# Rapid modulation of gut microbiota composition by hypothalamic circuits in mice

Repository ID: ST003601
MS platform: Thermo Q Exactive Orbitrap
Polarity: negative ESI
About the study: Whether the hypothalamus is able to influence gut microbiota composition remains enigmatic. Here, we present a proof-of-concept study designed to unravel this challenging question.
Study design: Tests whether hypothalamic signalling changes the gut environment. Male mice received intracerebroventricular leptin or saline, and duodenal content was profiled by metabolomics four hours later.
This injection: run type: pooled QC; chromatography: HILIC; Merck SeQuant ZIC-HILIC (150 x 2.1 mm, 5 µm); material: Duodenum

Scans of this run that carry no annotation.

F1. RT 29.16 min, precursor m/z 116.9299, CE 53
mz_values = { 73.0298,99.9268,116.9301 };
intensity_values = { 18,100,59 };

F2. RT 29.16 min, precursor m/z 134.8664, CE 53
mz_values = { 61.0454,65.0147,92.0263,134.8668 };
intensity_values = { 6,18,22,100 };

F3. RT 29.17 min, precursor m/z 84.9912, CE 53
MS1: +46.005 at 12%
mz_values = { 53.7134,56.4139,59.6012,84.9913 };
intensity_values = { 15,19,16,100 };

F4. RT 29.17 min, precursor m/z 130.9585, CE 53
mz_values = { 52.1541,57.1617,65.7516,86.9409,126.2589 };
intensity_values = { 54,50,50,100,72 };

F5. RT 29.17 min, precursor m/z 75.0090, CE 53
mz_values = { 66.3965,75.0090 };
intensity_values = { 13,100 };

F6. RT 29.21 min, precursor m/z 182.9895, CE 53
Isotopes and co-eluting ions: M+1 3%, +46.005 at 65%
mz_values = { 68.9959,112.9872 };
intensity_values = { 100,28 };

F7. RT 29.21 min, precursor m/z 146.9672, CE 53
mz_values = { 61.9884 };
intensity_values = { 100 };

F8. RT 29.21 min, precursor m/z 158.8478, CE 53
mz_values = { 68.9959,91.9906,96.0172,148.8323,158.8482 };
intensity_values = { 32,41,18,23,100 };

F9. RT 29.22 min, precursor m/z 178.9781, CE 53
mz_values = { 57.8852,60.3674,64.0029,65.2546,76.6372,84.9912 };
intensity_values = { 8,9,8,9,9,100 };

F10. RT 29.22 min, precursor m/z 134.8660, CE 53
mz_values = { 65.0146,91.9923,92.0262,134.8667 };
intensity_values = { 11,7,24,100 };

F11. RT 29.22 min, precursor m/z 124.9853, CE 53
mz_values = { 61.9884,81.9857,89.8822,91.9924,96.9611,115.8998 };
intensity_values = { 100,4,4,7,12,4 };

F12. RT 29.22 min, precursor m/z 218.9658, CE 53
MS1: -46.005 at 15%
mz_values = { 53.9517,61.9883,64.0044,68.9957,77.0307,91.9874,91.9930,112.9873,154.9492,172.8841,210.7902 };
intensity_values = { 4,100,4,37,4,5,7,6,18,5,6 };

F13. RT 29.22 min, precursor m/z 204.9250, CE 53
mz_values = { 61.8915,61.9883,91.9921,162.9563,170.1808 };
intensity_values = { 5,100,9,5,6 };

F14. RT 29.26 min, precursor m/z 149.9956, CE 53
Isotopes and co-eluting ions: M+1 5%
mz_values = { 65.6891,82.2477,86.8323,106.0059,111.5720,121.1685,122.0011,139.4787,149.9957 };
intensity_values = { 17,16,17,55,17,22,22,18,100 };

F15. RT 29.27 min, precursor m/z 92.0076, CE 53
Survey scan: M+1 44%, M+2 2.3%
mz_values = { 52.6948,54.1078,58.6659,65.3759,82.4421,90.4322 };
intensity_values = { 90,82,80,81,100,95 };

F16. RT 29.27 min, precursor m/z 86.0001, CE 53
mz_values = { 51.4858,52.4905,53.2769,60.1435,67.2725,70.6479,74.1540,86.0001 };
intensity_values = { 4,4,4,4,4,5,4,100 };

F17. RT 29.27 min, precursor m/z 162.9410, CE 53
mz_values = { 61.9883,118.9938,143.9126 };
intensity_values = { 100,7,3 };

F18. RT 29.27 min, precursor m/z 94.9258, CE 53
mz_values = { 56.7517,66.8652,78.6232,83.2498,86.3786,94.9259 };
intensity_values = { 25,24,25,24,25,100 };

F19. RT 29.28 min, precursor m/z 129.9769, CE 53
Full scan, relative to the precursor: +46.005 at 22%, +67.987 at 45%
mz_values = { 61.9884,62.4779,73.7768,76.8568,88.4450,121.6466,125.4883 };
intensity_values = { 100,4,5,5,5,5,6 };

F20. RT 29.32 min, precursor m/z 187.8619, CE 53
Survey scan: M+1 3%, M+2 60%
mz_values = { 61.9884,141.8694,159.8800,187.8620 };
intensity_values = { 100,72,44,7 };

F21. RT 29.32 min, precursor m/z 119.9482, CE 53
mz_values = { 61.9884 };
intensity_values = { 100 };

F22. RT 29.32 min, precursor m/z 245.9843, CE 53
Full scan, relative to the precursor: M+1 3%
mz_values = { 61.9883 };
intensity_values = { 100 };

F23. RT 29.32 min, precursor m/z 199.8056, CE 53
mz_values = { 56.9941,61.9887,124.8589,162.8415,164.8380,194.8677 };
intensity_values = { 25,97,31,100,78,35 };

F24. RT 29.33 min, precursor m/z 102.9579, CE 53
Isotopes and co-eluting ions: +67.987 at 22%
mz_values = { 52.9322,59.0138,61.9884,71.9735 };
intensity_values = { 25,42,100,30 };

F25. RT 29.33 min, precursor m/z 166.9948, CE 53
mz_values = { 63.0677,68.9958,72.0767,82.9735,91.9923,106.9315,157.7983 };
intensity_values = { 11,100,11,11,22,11,14 };

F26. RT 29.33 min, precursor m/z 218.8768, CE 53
mz_values = { 61.9884,68.9958,80.0013,93.0688,109.8780,154.9490,192.9514 };
intensity_values = { 100,38,5,5,6,15,6 };

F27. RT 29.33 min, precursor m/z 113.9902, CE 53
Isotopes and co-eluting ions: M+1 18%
mz_values = { 51.8856,62.6300,63.8742,68.9958,69.9992,96.1503 };
intensity_values = { 15,18,25,100,95,21 };

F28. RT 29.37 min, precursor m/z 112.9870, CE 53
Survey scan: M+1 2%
mz_values = { 68.9958,112.9871 };
intensity_values = { 100,4 };

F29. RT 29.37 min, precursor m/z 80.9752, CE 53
mz_values = { 54.2484,59.7891,59.8930,71.3896 };
intensity_values = { 100,88,78,99 };

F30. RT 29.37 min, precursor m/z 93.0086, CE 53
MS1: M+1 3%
mz_values = { 52.9288,64.0066,65.0146,65.9986,93.0103 };
intensity_values = { 12,28,57,32,100 };

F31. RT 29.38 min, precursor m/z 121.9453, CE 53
mz_values = { 61.9883 };
intensity_values = { 100 };

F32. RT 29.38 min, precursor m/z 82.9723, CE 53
mz_values = { 53.0233 };
intensity_values = { 100 };

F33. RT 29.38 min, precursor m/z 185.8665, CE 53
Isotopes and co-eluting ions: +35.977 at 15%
mz_values = { 52.9738,61.9884,103.8794,128.8278,139.8741,157.8848 };
intensity_values = { 11,100,11,11,69,34 };

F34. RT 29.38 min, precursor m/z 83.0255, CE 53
mz_values = { 53.1147,54.0285,57.4886,63.6701,65.6206,72.6798,73.3819,83.0255 };
intensity_values = { 7,7,8,8,9,10,9,100 };

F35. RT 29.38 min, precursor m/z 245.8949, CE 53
mz_values = { 61.9883 };
intensity_values = { 100 };

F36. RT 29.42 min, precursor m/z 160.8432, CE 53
mz_values = { 91.9569,112.9583,127.9168,160.8433 };
intensity_values = { 1,1,1,100 };

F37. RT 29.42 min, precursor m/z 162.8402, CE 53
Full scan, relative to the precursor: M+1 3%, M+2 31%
mz_values = { 61.9883,91.9922,118.9938,162.8406 };
intensity_values = { 54,3,2,100 };

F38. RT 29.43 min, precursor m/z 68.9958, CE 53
mz_values = { 59.1562 };
intensity_values = { 100 };

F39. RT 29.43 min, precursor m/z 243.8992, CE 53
mz_values = { 61.9883,89.9265,91.9908 };
intensity_values = { 100,5,6 };

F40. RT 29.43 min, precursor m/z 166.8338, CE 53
mz_values = { 68.9959,90.0727,91.9896,166.8351 };
intensity_values = { 100,11,13,34 };
